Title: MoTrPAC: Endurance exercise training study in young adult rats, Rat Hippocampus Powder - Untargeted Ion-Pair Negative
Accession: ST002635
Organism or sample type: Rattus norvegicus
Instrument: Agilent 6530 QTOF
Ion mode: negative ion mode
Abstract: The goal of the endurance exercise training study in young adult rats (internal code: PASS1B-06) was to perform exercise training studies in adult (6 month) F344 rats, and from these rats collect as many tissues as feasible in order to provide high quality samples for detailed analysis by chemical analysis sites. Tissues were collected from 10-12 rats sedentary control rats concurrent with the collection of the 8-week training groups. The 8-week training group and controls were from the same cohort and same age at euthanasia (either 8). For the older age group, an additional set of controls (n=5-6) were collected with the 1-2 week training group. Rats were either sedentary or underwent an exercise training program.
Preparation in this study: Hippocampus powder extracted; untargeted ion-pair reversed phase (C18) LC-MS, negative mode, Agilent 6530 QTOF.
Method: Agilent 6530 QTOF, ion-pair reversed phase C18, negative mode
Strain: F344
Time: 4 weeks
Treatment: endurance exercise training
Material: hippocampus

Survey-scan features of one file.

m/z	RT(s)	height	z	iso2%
682.124	582	2.1e3	-	-
146.966	582	1.8e3	-	-
990.023	582	1.4e3	-	-
823.057	582	1.3e3	-	-
694.001	582	1.3e3	-	-
985.042	582	1.2e3	-	-
679.020	582	1.2e3	-	-
463.999	583	4.6e3	-	-
929.005	583	4.4e3	1	-
678.096	583	2.8e3	1	-
889.984	583	2.3e3	-	-
548.979	583	1.9e3	-	-
950.990	583	1.6e3	-	-
160.044	583	1.3e3	-	-
115.004	583	1.2e3	-	-
357.074	583	1.2e3	-	-
1006.031	583	1.2e3	-	-
325.071	583	1.1e3	-	-
868.001	584	4.8e3	-	-
526.996	584	3.2e3	-	-
424.977	584	2.1e3	-	-
138.971	584	1.9e3	-	-
649.992	584	1.8e3	-	-
487.971	584	1.3e3	-	-
828.981	584	1.2e3	-	-
284.912	584	1.2e3	-	-
191.020	584	1.2e3	-	-
766.043	584	1.2e3	-	-
504.078	585	4.3e3	1	-
628.010	585	2.6e3	-	-
806.999	585	1.5e3	1	-
514.038	585	1.3e3	-	-
184.986	586	1.9e3	-	-
561.968	586	1.8e3	-	-
137.038	586	1.8e3	-	-
1185.090	587	3.6e3	1	27
539.984	587	3.1e3	1	-
59.015	587	2.2e3	-	-
529.121	587	2.1e3	-	-
1146.065	587	1.5e3	-	-
928.062	587	1.5e3	-	-
369.276	587	1.4e3	-	-
282.953	587	1.3e3	-	-
950.163	587	1.1e3	-	-
764.050	588	4.4e3	-	-
959.984	588	3.4e3	-	-
306.077	588	3.3e3	-	-
827.046	588	2.2e3	1	-
938.003	588	2.1e3	-	-
708.146	588	1.4e3	-	-
194.928	589	4.8e3	-	-
1107.140	590	3.6e3	1	-
806.048	590	3.4e3	-	-
904.017	590	3.2e3	-	-
1104.044	590	2.5e3	1	-
1180.030	590	1.7e3	1	-
1129.119	590	1.3e3	-	-
1068.116	590	1.1e3	-	-
696.144	591	3.6e3	1	-
1147.049	591	1.8e3	-	-
847.135	591	1.6e3	1	-
1102.077	591	1.6e3	-	-
771.075	591	1.4e3	-	-
768.101	591	1.4e3	-	-
1011.178	591	1.2e3	-	-
765.057	591	1.1e3	-	-
798.934	592	3.9e3	-	-
722.948	592	3.9e3	1	-
782.015	592	2.7e3	1	-
458.938	592	2.1e3	-	-
820.915	592	1.7e3	-	-
1160.914	592	1.6e3	-	-
1045.140	592	1.5e3	-	-
266.959	592	1.3e3	-	-
662.102	592	1.2e3	-	-
523.990	593	4.2e3	-	-
720.012	593	3.6e3	-	-
885.968	593	3.5e3	1	-
436.957	593	2.2e3	-	-
641.205	593	2.1e3	-	-
1169.092	593	2.0e3	-	-
1135.107	593	1.8e3	1	-
545.972	593	1.5e3	-	-
863.986	593	1.4e3	-	-
907.951	593	1.4e3	-	-
1056.931	593	1.2e3	-	-
685.004	594	1.8e3	-	-
716.933	594	1.6e3	-	-
934.056	594	1.3e3	-	-
912.076	595	4.4e3	1	-
1143.969	595	2.8e3	1	-
681.070	595	2.6e3	-	-
1171.961	595	2.0e3	-	-
772.036	595	1.9e3	-	-
360.973	595	1.3e3	-	-
1169.022	595	1.3e3	-	-
708.995	596	4.8e3	1	-
807.045	596	4.2e3	-	-
869.049	596	2.0e3	1	-
905.963	596	1.8e3	-	-
1021.084	596	1.6e3	-	-
594.062	596	1.4e3	-	-
1165.949	596	1.3e3	-	-
999.233	596	1.2e3	-	-
868.068	597	3.4e3	-	-
1158.004	597	3.0e3	1	-
369.000	597	2.7e3	-	-
1070.971	597	2.4e3	-	-
532.982	597	2.4e3	-	-
441.040	597	2.1e3	-	-
1136.025	597	2.1e3	1	-
730.977	597	1.9e3	-	-
612.012	597	1.4e3	-	-
692.999	598	5.1e3	1	-
1088.003	598	4.1e3	1	19
1120.027	598	3.0e3	1	-
1022.952	598	1.7e3	-	-
891.007	598	1.6e3	-	-
773.084	598	1.5e3	-	-
697.181	598	1.4e3	-	-
831.963	598	1.3e3	-	-
690.985	598	1.2e3	-	-
1175.036	599	4.9e3	1	14
1109.984	599	4.4e3	-	-
1197.020	599	3.2e3	1	-
818.010	599	2.8e3	1	-
1142.010	599	2.5e3	1	-
530.007	599	2.2e3	-	-
670.959	599	1.8e3	-	-
682.958	599	1.8e3	-	-
552.998	599	1.6e3	-	-
918.996	599	1.6e3	1	-
980.932	599	1.1e3	-	-
662.012	600	3.9e3	1	-
802.016	600	3.2e3	1	-
674.988	600	2.4e3	-	-
513.005	600	1.7e3	-	-
1002.009	600	1.2e3	-	-
642.964	600	1.2e3	-	-
353.006	600	1.2e3	-	-
769.990	601	4.6e3	1	-
673.971	601	1.8e3	-	-
1111.015	601	1.7e3	-	-
683.214	601	1.4e3	-	-
791.971	601	1.3e3	-	-
574.977	601	1.2e3	-	-
405.029	602	3.8e3	-	-
683.994	602	1.6e3	-	-
485.103	603	2.4e3	-	-
674.083	603	1.5e3	-	-
604.106	604	1.5e3	-	-
662.157	605	2.5e3	-	-
720.143	606	2.4e3	1	-
916.211	606	1.6e3	1	-
633.125	607	1.4e3	-	-
360.086	610	1.5e3	-	-
124.984	610	1.3e3	-	-
572.202	611	1.4e3	-	-
867.967	611	1.3e3	-	-
686.052	611	1.1e3	1	-
722.949	612	4.1e3	1	-
1040.963	612	3.2e3	1	-
1062.947	612	2.8e3	-	-
744.127	612	1.9e3	-	-
845.984	612	1.8e3	1	-
744.931	612	1.8e3	-	-
1084.925	612	1.6e3	-	-
889.946	612	1.3e3	-	-
782.013	612	1.2e3	-	-
404.131	613	4.9e3	1	-
338.989	613	3.2e3	-	-
360.971	613	2.3e3	-	-
1018.980	613	2.1e3	-	-
390.116	613	1.6e3	-	-
689.023	613	1.5e3	-	-
426.114	613	1.2e3	-	-
829.908	613	1.2e3	-	-
455.098	613	1.2e3	-	-
766.107	614	1.3e3	-	-
740.188	615	4.1e3	1	23
762.170	615	1.6e3	-	-
803.839	616	1.2e3	-	-
217.065	617	4.1e3	-	-
302.043	617	2.9e3	-	-
435.138	617	2.2e3	-	-
527.971	617	2.0e3	-	-
726.172	617	1.7e3	1	-
762.081	617	1.3e3	-	-
457.120	617	1.3e3	-	-
444.069	618	1.9e3	-	-
299.068	618	1.5e3	-	-
387.021	618	1.4e3	-	-
909.378	619	3.0e3	1	-
734.160	620	1.2e3	1	-
711.105	622	1.8e3	-	-
432.025	622	1.5e3	-	-
495.021	622	1.5e3	-	-
748.159	622	1.2e3	-	-
695.102	623	4.5e3	1	-
752.095	623	4.0e3	1	-
637.122	623	2.8e3	-	-
771.095	623	2.4e3	-	-
1043.158	623	2.4e3	1	-
572.218	623	2.1e3	1	-
683.166	623	1.7e3	-	-
774.077	623	1.5e3	-	-
870.037	623	1.4e3	-	-
1065.141	623	1.3e3	-	-
650.146	624	4.2e3	-	-
1078.167	624	4.0e3	1	23
941.212	624	3.9e3	1	-
730.113	624	3.6e3	1	-
963.194	624	3.3e3	1	-
643.081	624	2.9e3	-	-
1015.163	624	2.8e3	1	28
854.043	624	1.5e3	-	-
226.035	624	1.4e3	-	-
768.089	624	1.1e3	-	-
749.114	625	3.9e3	1	-
410.043	625	3.9e3	1	-
665.064	625	3.8e3	-	-
848.056	625	3.6e3	1	-
1075.185	625	3.6e3	1	-
1174.127	625	3.5e3	1	20
1056.184	625	3.5e3	1	-
933.246	625	3.4e3	1	-
96.010	625	3.2e3	-	-
991.136	625	3.1e3	1	-
727.131	625	2.9e3	1	-
1188.439	625	2.5e3	1	31
998.201	625	2.0e3	-	-
976.216	625	2.0e3	-	-
1180.116	625	2.0e3	1	-
1094.155	625	1.9e3	-	-
1100.148	625	1.7e3	1	-
550.108	625	1.6e3	-	-
95.350	625	1.6e3	-	-
1053.201	625	1.4e3	-	-
1072.177	625	1.3e3	-	-
404.019	625	1.3e3	-	-
95.444	625	1.3e3	-	-
67.994	625	1.3e3	-	-
1158.134	626	4.6e3	1	-
128.036	626	4.4e3	-	-
68.245	626	3.1e3	-	-
790.165	626	3.0e3	1	26
68.162	626	2.9e3	-	-
68.079	626	2.6e3	-	-
146.046	626	2.6e3	-	-
68.328	626	2.1e3	-	-
401.056	626	1.8e3	-	-
1166.461	626	1.7e3	1	-
823.151	626	1.7e3	-	-
68.412	626	1.7e3	-	-
1097.170	626	1.6e3	1	-
407.068	626	1.6e3	-	-
1196.109	626	1.6e3	1	-
429.051	626	1.4e3	-	-
182.045	626	1.2e3	-	-
1124.413	626	1.1e3	-	-
70.078	626	1.1e3	-	-
862.370	627	1.3e3	-	-
1013.178	628	2.0e3	1	-
1035.159	628	1.2e3	-	-
1136.189	629	3.8e3	1	-
587.096	629	2.0e3	-	-
1116.219	629	1.1e3	-	-
833.100	630	1.4e3	-	-
709.090	631	2.7e3	-	-
693.189	631	2.2e3	-	-
237.008	631	1.4e3	-	-
854.120	631	1.3e3	-	-
671.209	631	1.3e3	-	-
191.020	632	2.0e3	-	-
1007.041	632	1.5e3	-	-
569.026	633	3.5e3	-	-
830.189	633	3.4e3	1	-
695.283	633	2.8e3	1	-
874.152	633	2.7e3	1	-
1081.381	633	2.2e3	1	-
1013.053	633	2.2e3	-	-
959.130	633	1.5e3	-	-
738.980	633	1.2e3	-	-
721.295	633	1.1e3	-	-
795.261	634	3.6e3	1	-
798.237	634	2.8e3	1	-
654.004	634	2.8e3	-	-
937.149	634	2.6e3	1	-
515.089	634	1.9e3	-	-
512.114	634	1.8e3	-	-
600.067	634	1.6e3	-	-
1056.988	634	1.5e3	-	-
591.007	634	1.2e3	-	-
877.261	634	1.1e3	-	-
509.140	635	3.1e3	1	-
591.144	635	2.2e3	-	-
883.213	636	1.3e3	-	-
972.236	636	1.2e3	-	-
875.388	637	1.2e3	-	-
984.996	637	1.2e3	-	-
685.986	638	2.0e3	-	-
792.945	638	1.9e3	-	-
877.922	638	1.3e3	-	-
645.010	638	1.3e3	-	-
1033.981	638	1.2e3	-	-
622.990	639	4.2e3	1	-
847.137	639	1.7e3	-	-
962.902	639	1.3e3	-	-
878.079	639	1.2e3	-	-
686.037	640	2.4e3	1	-
793.099	640	2.2e3	-	-
790.125	640	1.1e3	-	-
708.123	641	4.2e3	1	26
707.970	641	2.7e3	1	-
543.965	641	1.9e3	-	-
665.155	642	2.6e3	1	-
910.116	642	1.1e3	-	-
1013.192	643	4.8e3	1	19
828.114	643	2.4e3	1	-
771.071	643	2.1e3	-	-
533.176	643	1.9e3	1	-
891.109	644	3.0e3	1	-
1035.169	644	2.1e3	1	-
869.125	644	1.8e3	1	-
1057.155	644	1.5e3	-	-
504.944	645	1.7e3	-	-
463.115	645	1.5e3	-	-
522.985	645	1.2e3	-	-
621.037	646	3.6e3	1	-
482.962	646	2.9e3	-	-
191.020	647	1.6e3	-	-
427.021	647	1.3e3	-	-
729.059	648	2.0e3	-	-
914.984	648	1.5e3	-	-
751.041	648	1.3e3	-	-
707.076	649	3.9e3	1	-
893.003	649	3.7e3	1	19
638.030	649	3.6e3	1	-
432.125	649	3.3e3	-	-
1028.146	649	3.3e3	1	-
1006.164	649	3.2e3	-	-
342.044	649	2.8e3	-	-
1050.130	649	2.1e3	1	-
419.988	649	1.7e3	-	-
826.011	649	1.3e3	-	-
302.051	650	4.8e3	-	-
1192.089	650	4.6e3	1	16
1170.104	650	1.7e3	-	-
865.019	650	1.4e3	-	-
777.057	650	1.3e3	-	-
641.135	650	1.3e3	-	-
240.051	650	1.2e3	-	-
879.971	650	1.2e3	-	-
755.074	651	3.4e3	1	-
1087.132	651	2.2e3	1	-
827.055	651	2.2e3	1	-
1109.115	651	1.1e3	-	-
776.110	652	1.9e3	1	-
1065.896	653	3.5e3	1	15
558.899	653	2.0e3	1	-
739.203	653	1.8e3	-	-
1028.981	653	1.5e3	-	-
1087.879	653	1.2e3	1	-
603.956	654	3.5e3	1	-
1050.939	654	3.1e3	1	-
1072.918	654	2.2e3	-	-
587.980	654	1.8e3	1	32
1068.907	654	1.8e3	-	-
728.153	654	1.5e3	-	-
621.918	654	1.4e3	-	-
606.930	654	1.4e3	-	-
561.908	654	1.4e3	-	-
1094.902	654	1.2e3	1	-
521.005	654	1.2e3	-	-
788.046	654	1.1e3	1	-
549.952	655	3.5e3	-	-
621.926	655	1.6e3	-	-
264.952	655	1.3e3	-	-
612.948	656	4.9e3	1	-
1078.929	656	4.5e3	1	10
1100.910	656	2.0e3	1	-
771.947	656	1.7e3	-	-
793.930	656	1.5e3	-	-
719.907	656	1.4e3	-	-
625.944	656	1.3e3	-	-
1122.893	657	1.3e3	-	-
590.955	657	1.1e3	-	-
824.179	657	1.1e3	-	-
674.027	658	2.5e3	1	-
768.181	658	1.6e3	-	-
804.884	658	1.2e3	-	-
815.913	658	1.2e3	-	-
697.922	659	1.2e3	-	-
634.930	660	2.6e3	1	-
662.216	661	1.4e3	-	-
889.864	661	1.3e3	-	-
663.047	663	1.4e3	-	-
194.989	672	3.0e3	-	-
459.192	672	1.3e3	-	-
178.977	673	4.7e3	-	-
